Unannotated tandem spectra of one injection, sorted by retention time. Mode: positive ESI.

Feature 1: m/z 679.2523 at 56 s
172.040 86
197.010 81
257.810 81
278.888 124
337.109 669
339.124 110
365.137 999
366.145 199
366.814 94
366.952 89
399.839 107
436.940 115
466.149 118
489.870 124
511.011 83
538.001 86
547.983 86
652.073 105

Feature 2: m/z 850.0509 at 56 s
173.997 77
183.952 70
208.966 83
212.912 86
225.943 84
245.937 58
276.979 60
319.936 135
328.994 75
338.926 58
359.946 63
563.962 97
675.973 72
807.999 999
808.117 67
808.994 150
809.042 66
850.061 60

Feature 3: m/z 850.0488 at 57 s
129.941 91
167.937 125
174.000 116
212.916 129
227.927 89
228.908 107
258.964 89
263.042 100
299.934 95
429.966 98
475.935 111
543.956 116
667.551 95
674.400 118
675.978 123
807.996 999
808.998 157
850.059 141

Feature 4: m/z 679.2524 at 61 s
165.088 149
197.019 166
199.122 126
220.924 126
229.920 194
237.005 252
267.977 162
286.803 175
337.106 801
338.113 562
365.080 239
365.137 999
366.129 333
384.081 162
430.914 171
445.086 158
509.979 324
544.939 130

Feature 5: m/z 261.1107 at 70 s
97.969 125
111.045 73
114.997 82
126.053 73
159.009 64
171.003 82
179.021 84
192.997 73
196.981 84
201.966 70
205.043 50
214.851 89
244.977 70
261.113 999

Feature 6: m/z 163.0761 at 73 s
79.056 57
84.960 999
105.033 699
106.040 22
115.964 52
116.973 53
117.981 41
118.943 43
119.051 112
128.082 34
128.942 40
129.054 86
132.974 57
136.949 31
143.035 62
146.081 59
146.942 76
163.077 625

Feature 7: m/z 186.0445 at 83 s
84.960 999
100.975 71
102.969 83
114.959 145
116.972 191
117.979 96
120.983 81
121.066 74
123.082 88
126.059 110
126.989 101
133.982 96
140.979 110
143.991 130
149.072 76
149.096 91
161.970 157
162.010 74

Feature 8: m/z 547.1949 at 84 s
131.000 61
203.866 76
207.977 63
211.949 76
233.079 185
247.914 52
252.965 57
287.955 61
303.123 65
337.048 70
337.106 999
337.944 63
338.110 391
376.999 82
390.013 57
439.809 63
509.013 74
531.029 102

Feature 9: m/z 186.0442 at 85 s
83.023 69
84.960 999
91.020 69
100.044 69
102.970 119
113.947 85
116.976 93
119.002 75
125.036 68
128.953 157
128.987 68
135.970 91
141.958 71
161.972 139
163.030 173
179.980 68
181.038 100
181.953 103

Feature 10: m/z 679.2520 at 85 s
197.015 255
200.916 117
245.008 121
261.791 133
304.031 129
306.356 113
306.820 101
337.105 898
338.119 170
342.871 113
365.138 999
400.824 109
420.714 105
426.878 105
517.942 178
519.371 235
544.828 133
632.874 150

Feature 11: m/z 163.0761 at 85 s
84.959 999
97.967 42
97.992 29
99.970 38
100.968 26
100.991 34
105.034 486
106.037 22
117.985 47
118.943 38
125.008 43
137.075 46
144.955 36
144.988 33
145.018 112
163.078 511

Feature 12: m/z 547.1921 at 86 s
146.997 42
159.019 73
161.993 51
179.008 48
183.779 58
194.856 54
197.009 48
212.155 43
215.022 48
233.083 228
238.973 46
336.960 46
337.104 999
338.116 305
339.117 83
393.827 40
420.467 60
471.509 43

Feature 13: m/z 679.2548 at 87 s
154.944 101
170.871 133
192.931 120
265.979 111
317.157 98
337.113 111
339.104 101
365.138 999
366.141 149
367.143 250
389.047 117
417.094 101
475.974 101
512.130 105
542.839 165
548.437 231
568.792 98
570.114 95

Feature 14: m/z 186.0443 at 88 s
84.016 76
84.961 999
86.940 84
97.968 95
102.970 126
110.039 89
114.958 142
118.939 92
120.937 84
120.959 89
121.108 79
125.990 166
129.967 108
143.996 100
145.020 84
159.973 192
163.111 87
165.005 95

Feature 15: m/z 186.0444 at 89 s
84.960 999
90.946 68
93.018 121
113.966 111
114.942 119
117.979 251
125.985 68
127.975 73
128.988 85
131.978 179
132.963 92
159.967 85
161.961 85
162.006 73
163.941 80
169.088 82
170.123 68
177.986 80

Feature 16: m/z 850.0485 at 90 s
121.013 79
183.948 96
212.919 109
226.275 90
226.917 79
227.924 142
232.925 169
241.947 77
322.893 88
366.982 74
451.952 96
458.877 77
655.983 121
675.960 101
770.025 74
808.000 999
809.000 144
850.052 79

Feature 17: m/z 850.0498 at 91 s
225.931 82
227.925 152
228.914 129
243.941 115
245.937 134
246.919 110
249.902 101
319.929 82
328.967 106
336.853 87
357.952 91
444.454 91
543.955 160
675.984 263
676.986 87
682.900 87
807.989 999
809.000 291

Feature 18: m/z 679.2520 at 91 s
195.062 129
202.960 95
299.834 92
309.754 118
322.987 108
327.889 129
337.046 97
337.105 315
338.106 150
365.140 999
366.138 271
367.154 113
374.979 89
436.058 121
486.918 108
502.985 131
555.963 116
585.525 97

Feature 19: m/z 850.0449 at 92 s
165.949 101
167.940 91
175.990 140
208.973 99
245.943 155
268.852 99
330.963 104
335.954 147
431.949 142
522.867 96
542.862 112
615.794 101
712.965 107
717.903 101
729.590 94
808.007 999
808.997 165
850.049 94

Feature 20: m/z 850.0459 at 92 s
153.007 99
161.030 94
191.009 80
216.931 124
227.925 149
243.934 80
245.941 126
280.974 110
320.935 92
323.315 122
339.942 96
344.968 133
485.845 106
543.960 122
552.006 92
675.978 260
808.002 999
808.994 175

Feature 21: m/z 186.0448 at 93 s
84.960 999
85.966 74
100.991 49
102.972 125
113.966 84
114.955 52
125.055 66
125.985 118
126.946 56
127.979 48
128.951 49
131.979 77
132.968 165
143.963 71
143.998 242
149.093 55
157.091 45
181.039 85

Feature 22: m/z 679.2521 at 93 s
160.995 151
182.996 112
219.012 104
332.959 121
337.111 229
338.114 143
360.927 164
364.946 169
365.139 999
365.205 138
366.141 333
376.964 112
421.857 169
428.962 212
434.997 108
446.971 190
522.874 117
532.962 117

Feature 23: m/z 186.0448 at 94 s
83.089 71
84.960 999
86.955 46
88.951 57
107.048 80
113.966 133
116.966 67
117.007 67
125.059 67
125.986 256
134.945 51
143.941 46
143.960 67
150.096 57
160.963 62
162.008 55
163.030 57
169.049 85

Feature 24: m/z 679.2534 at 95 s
220.066 73
246.933 60
312.930 60
337.108 320
337.196 58
338.113 210
365.139 999
366.138 208
367.146 54
385.691 76
436.068 48
517.133 54
528.171 60
547.985 61
586.181 52
590.976 115
605.073 60
606.877 60

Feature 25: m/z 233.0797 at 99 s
84.962 220
97.991 59
100.969 115
105.035 79
116.964 112
125.095 46
125.986 57
133.911 40
146.024 62
162.948 53
162.970 133
172.976 71
180.967 76
185.026 48
197.015 48
205.044 52
209.951 53
233.082 999

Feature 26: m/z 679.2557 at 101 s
160.990 125
179.006 108
229.224 65
244.095 83
264.808 88
298.879 83
337.109 370
338.106 135
365.137 999
365.224 63
366.134 148
392.042 73
405.775 70
431.280 80
465.412 113
486.949 95
569.364 75
584.018 93

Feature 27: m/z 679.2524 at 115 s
172.949 120
294.988 182
337.106 588
338.112 401
340.108 158
348.990 186
365.137 999
365.222 191
366.139 593
391.035 205
396.941 110
397.030 120
404.772 205
422.120 134
506.995 191
536.950 158
607.241 105
607.941 115

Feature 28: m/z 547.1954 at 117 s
115.960 75
139.013 70
178.989 75
197.020 75
226.914 110
233.079 549
247.933 72
263.023 94
274.949 83
311.062 83
316.774 68
337.108 999
338.106 397
339.112 123
434.979 66
462.074 105
466.887 83
492.454 72

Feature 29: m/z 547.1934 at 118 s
105.034 65
171.138 49
220.927 54
233.054 56
233.080 135
243.011 54
308.927 60
319.880 54
330.933 76
337.046 52
337.105 999
337.184 51
338.109 346
378.914 64
382.904 52
398.450 62
456.890 54
526.506 51

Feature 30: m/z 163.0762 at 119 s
77.040 40
84.960 999
88.040 41
102.947 46
102.971 143
105.034 542
106.035 57
114.959 50
116.957 46
132.020 46
134.003 44
136.955 53
137.016 46
137.064 41
139.054 70
144.996 63
161.106 46
163.077 851

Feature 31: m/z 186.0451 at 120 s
84.959 999
97.968 69
100.998 136
102.967 82
105.935 50
111.944 52
113.963 61
114.954 54
115.954 73
117.976 127
125.990 214
126.972 61
138.960 65
143.994 80
144.994 50
167.072 71
181.044 75
183.023 76

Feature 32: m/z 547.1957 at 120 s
84.959 44
114.949 54
135.991 84
149.062 63
194.189 65
224.914 44
233.079 182
236.940 51
245.188 49
261.118 58
263.021 58
264.900 49
284.919 61
337.042 61
337.108 999
338.108 514
413.225 75
478.374 96

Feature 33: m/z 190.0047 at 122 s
84.960 999
114.026 81
116.948 67
129.981 84
130.992 70
132.002 69
143.998 276
144.957 132
145.017 67
145.922 65
145.965 79
152.955 110
161.020 101
163.031 74
165.012 88
173.126 70
180.982 65
181.039 88

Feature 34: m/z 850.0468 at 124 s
205.919 85
208.972 90
225.917 111
233.050 80
234.969 82
245.928 80
246.923 93
337.938 88
358.939 118
511.092 80
515.952 90
543.952 142
609.957 113
655.968 126
676.009 82
762.057 93
808.008 999
808.988 311

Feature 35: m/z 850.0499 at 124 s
155.986 113
185.947 148
209.938 159
212.916 357
227.925 113
242.974 159
243.933 141
271.938 173
304.811 148
320.921 120
440.957 138
583.977 159
619.834 141
645.630 127
675.982 462
678.851 194
807.994 999
808.996 159

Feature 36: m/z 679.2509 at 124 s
135.004 158
149.060 95
162.964 116
204.965 119
223.069 158
224.938 130
262.787 154
284.904 224
337.103 368
337.956 133
341.237 151
358.892 109
365.140 999
366.144 270
367.152 88
410.993 119
437.760 109
506.882 123

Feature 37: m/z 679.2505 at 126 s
105.033 51
149.059 75
212.852 82
222.914 80
256.868 59
265.965 61
300.916 47
334.922 54
337.107 403
363.958 49
365.139 999
366.141 438
367.133 51
371.928 56
510.358 79
580.439 59
583.490 49
636.821 51

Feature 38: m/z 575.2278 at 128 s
135.003 132
140.918 116
149.059 128
193.922 120
204.988 170
212.898 128
215.034 163
261.115 225
290.972 128
330.922 120
337.108 999
365.138 724
377.059 147
425.355 128
449.459 147
497.091 147
531.490 139
545.461 201

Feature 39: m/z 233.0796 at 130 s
84.960 209
100.990 124
110.979 54
113.092 49
116.965 52
122.015 47
125.985 117
131.971 64
158.987 51
163.032 80
164.976 54
169.020 73
180.983 161
183.020 143
190.959 75
192.968 70
193.002 108
233.082 999

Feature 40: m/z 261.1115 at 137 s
130.998 160
142.996 134
146.969 139
149.007 151
161.003 176
163.024 176
168.976 160
188.012 63
194.962 105
195.002 168
196.912 151
201.186 84
203.019 88
206.980 97
227.165 101
233.033 76
239.998 147
261.108 999

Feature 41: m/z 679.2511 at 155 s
155.110 104
160.991 145
179.005 118
213.974 89
335.079 94
337.105 420
338.110 140
342.964 97
365.139 999
387.031 106
454.946 130
468.563 104
473.935 92
500.028 97
522.711 84
561.477 89
563.899 113
634.018 94

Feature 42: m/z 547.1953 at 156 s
128.968 53
233.081 149
234.084 64
234.956 54
235.133 54
254.981 63
273.043 54
325.008 55
336.023 54
337.105 999
337.180 64
338.107 137
355.110 55
378.025 70
416.007 58
453.034 55
453.951 67
498.489 60

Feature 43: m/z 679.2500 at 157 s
149.065 79
298.944 70
337.108 226
339.101 70
365.138 999
366.137 109
367.143 72
392.382 79
395.003 68
414.936 68
431.958 70
463.981 77
472.821 68
479.458 74
530.493 63
532.357 70
580.786 63
676.223 63

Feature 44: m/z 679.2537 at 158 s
150.090 102
205.966 127
239.080 102
262.782 94
284.163 102
298.999 96
337.041 94
337.106 999
338.913 118
349.922 105
363.118 96
365.139 930
366.134 237
366.176 102
437.916 88
470.782 85
497.940 110
618.097 105

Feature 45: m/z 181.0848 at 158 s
84.967 39
95.975 68
97.970 181
113.964 59
113.984 68
123.042 465
131.970 86
134.097 47
139.961 42
141.931 94
141.962 90
147.049 54
157.953 43
158.057 47
159.972 115
175.993 65
177.978 60
181.084 999

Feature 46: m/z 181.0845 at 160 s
91.051 52
95.081 52
96.971 58
97.969 269
99.004 58
113.966 93
114.061 64
123.043 694
123.074 133
124.044 109
131.977 96
141.960 130
144.978 71
148.049 51
151.032 51
153.034 51
159.967 210
181.084 999

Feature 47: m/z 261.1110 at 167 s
112.071 134
121.104 105
127.036 124
143.038 145
150.015 153
153.023 102
154.019 98
156.094 167
158.976 145
160.033 149
183.045 98
197.015 145
202.971 131
212.986 94
216.064 120
237.035 124
259.057 98
261.109 999

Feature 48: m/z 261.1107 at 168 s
97.993 105
105.035 75
149.064 100
153.082 78
156.048 92
162.003 68
163.988 90
171.034 136
193.076 68
201.016 83
207.157 105
212.088 124
216.980 80
233.052 78
237.027 80
251.046 80
253.083 78
261.112 999

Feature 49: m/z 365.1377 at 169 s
84.959 131
161.083 81
176.991 81
180.039 81
181.037 106
198.058 81
202.107 122
248.068 85
259.045 113
285.032 90
295.084 81
317.042 81
335.050 97
353.065 104
354.063 97
357.668 113
363.041 217
365.133 999

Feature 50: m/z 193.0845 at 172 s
110.978 32
113.010 43
115.956 56
128.988 33
129.990 38
133.019 33
135.044 130
138.022 33
139.010 37
147.116 30
149.939 76
157.012 31
164.990 28
166.019 30
175.117 50
177.001 32
177.093 41
193.086 999

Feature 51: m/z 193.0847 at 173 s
99.043 33
126.088 41
127.042 37
133.061 34
135.047 75
144.043 59
149.015 42
150.943 44
156.063 67
157.012 63
168.958 45
170.032 48
170.060 46
170.956 58
175.150 53
176.987 42
182.897 41
193.086 999

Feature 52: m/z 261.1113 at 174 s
77.029 523
105.023 777
109.099 428
142.011 825
160.073 492
160.959 460
165.012 460
168.981 555
169.086 428
177.012 603
183.000 952
199.065 967
199.121 507
199.950 793
207.036 809
239.025 999
241.042 634
251.010 587

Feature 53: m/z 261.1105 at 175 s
79.053 134
95.079 130
109.068 156
116.997 112
120.974 105
149.133 98
153.088 141
184.142 119
185.050 123
190.975 156
197.009 261
216.988 127
219.140 138
223.047 141
225.111 112
227.132 138
235.959 109
261.108 999

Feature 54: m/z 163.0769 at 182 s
83.086 118
84.960 253
89.007 340
89.055 138
95.009 196
97.990 123
104.941 208
105.035 999
107.054 118
127.032 126
128.051 143
135.081 160
137.054 121
139.051 121
140.063 138
145.019 112
152.055 129
163.077 671

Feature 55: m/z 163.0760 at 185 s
77.038 68
79.002 112
84.083 86
84.959 76
95.048 78
99.062 94
100.949 76
101.036 128
105.033 824
106.034 117
127.031 110
127.096 99
134.985 120
137.056 99
140.067 120
145.024 136
149.063 97
163.076 999

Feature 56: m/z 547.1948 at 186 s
199.066 21
233.079 123
234.085 44
237.766 20
267.967 25
281.155 23
282.234 24
337.107 999
338.109 125
386.969 22
407.904 21

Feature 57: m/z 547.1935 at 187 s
99.080 24
115.960 54
160.994 22
174.015 35
233.079 126
284.986 22
309.973 22
337.046 27
337.105 999
338.108 235
339.117 47
424.974 24
426.004 25
457.106 29
478.984 22
498.981 23
521.985 25
526.507 49

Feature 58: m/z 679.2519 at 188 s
151.034 73
172.944 80
179.008 71
206.860 71
244.108 68
336.858 119
337.105 687
338.111 159
365.136 999
366.144 113
391.065 71
405.115 84
413.901 88
429.216 69
445.145 80
453.064 82
543.072 90
555.192 71

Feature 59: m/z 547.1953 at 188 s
100.950 45
105.032 55
115.963 53
131.002 44
227.929 55
233.077 103
312.982 50
320.910 44
335.965 56
337.103 999
337.999 76
338.109 261
361.008 60
385.996 47
388.030 49
451.489 45
455.131 44
498.490 64

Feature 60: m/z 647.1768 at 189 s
333.064 999
334.067 474
335.063 154
337.107 857
338.110 139

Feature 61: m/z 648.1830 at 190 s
333.064 965
334.065 291
335.016 23
335.061 275
336.070 39
337.106 999
338.109 200
339.114 27

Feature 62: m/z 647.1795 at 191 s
105.037 44
149.060 112
178.999 47
261.968 61
284.954 44
323.141 60
333.066 226
334.069 75
335.061 44
337.107 999
338.112 96
355.116 40
360.997 43
394.038 40
408.046 41
477.074 45
522.856 59
543.422 41

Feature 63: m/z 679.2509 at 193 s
115.075 50
139.875 80
219.116 53
295.854 67
337.105 568
338.123 90
364.055 67
365.138 999
366.135 136
367.166 65
398.851 62
399.076 63
475.369 83
491.177 54
492.464 55
581.214 52
637.534 58
662.027 72

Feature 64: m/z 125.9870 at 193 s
84.960 999
85.031 99
94.020 183
102.969 146
109.068 249
110.024 139
114.030 143
115.006 143
116.929 110

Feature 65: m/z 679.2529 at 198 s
198.005 61
223.012 54
239.081 50
253.018 61
287.041 48
337.104 422
338.112 54
348.426 57
365.139 999
366.141 136
369.995 54
388.414 57
411.237 62
418.971 50
458.677 69
473.009 50
517.895 55
528.916 55

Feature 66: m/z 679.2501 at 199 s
116.983 82
175.031 88
181.032 86
194.922 112
197.012 121
211.076 100
220.968 77
240.828 82
268.985 82
337.108 999
338.096 133
365.082 77
365.137 901
366.141 482
407.148 98
439.111 79
521.036 98
535.039 82

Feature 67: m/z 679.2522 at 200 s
136.937 99
221.980 102
240.908 105
260.021 112
262.949 92
268.941 118
337.110 421
338.124 120
365.098 314
365.138 999
366.141 128
405.042 107
446.972 99
535.864 94
539.079 102
603.983 123
614.362 94
677.316 97

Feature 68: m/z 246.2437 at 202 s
95.084 112
105.036 60
132.887 65
133.033 87
144.990 70
146.995 99
163.123 58
167.094 72
169.089 60
177.049 70
181.129 87
182.028 65
183.937 63
195.030 72
212.026 60
218.984 76
234.828 61
246.247 999

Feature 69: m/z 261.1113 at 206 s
95.089 79
98.976 49
116.004 65
121.103 54
127.097 44
132.078 53
147.035 47
156.997 47
177.876 192
200.105 142
202.043 51
207.066 51
210.099 47
222.959 86
223.056 57
228.939 47
249.050 53
261.114 999

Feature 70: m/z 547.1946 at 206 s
131.976 89
164.986 63
174.988 59
228.856 67
233.082 156
250.912 83
265.002 61
275.023 67
277.977 61
295.956 61
319.928 88
320.935 78
337.105 999
338.112 297
339.113 69
407.044 64
419.032 64
526.503 80

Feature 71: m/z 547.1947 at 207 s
117.006 103
131.002 66
150.977 69
151.982 88
177.009 67
181.014 66
181.059 66
226.952 77
233.084 291
275.005 72
283.156 67
310.758 66
337.108 999
338.107 298
499.001 71
507.492 96
526.510 98
530.088 76

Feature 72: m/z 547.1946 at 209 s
128.856 39
133.971 34
139.007 32
153.004 36
232.016 37
233.053 35
233.077 161
237.965 35
261.100 39
273.134 34
331.056 43
337.107 999
338.114 352
339.113 33
363.950 33
366.115 45
399.015 34
407.066 54

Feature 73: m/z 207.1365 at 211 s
81.071 87
95.047 71
97.067 94
105.032 299
115.079 87
119.018 92
128.987 81
131.004 102
140.971 79
144.979 79
157.007 107
163.111 123
165.022 76
167.079 107
170.028 163
191.077 129
197.010 157
207.137 999

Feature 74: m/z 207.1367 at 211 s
77.951 76
84.960 49
90.902 74
100.987 50
105.031 117
125.989 65
146.993 49
149.025 85
151.035 67
154.047 77
162.011 50
172.021 58
183.016 63
187.043 74
193.080 72
197.008 68
201.008 65
207.139 999

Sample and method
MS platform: maXis
Sample: run type: blank
Project: CMI - UVA Fecal Metabolomics 10.11.2018
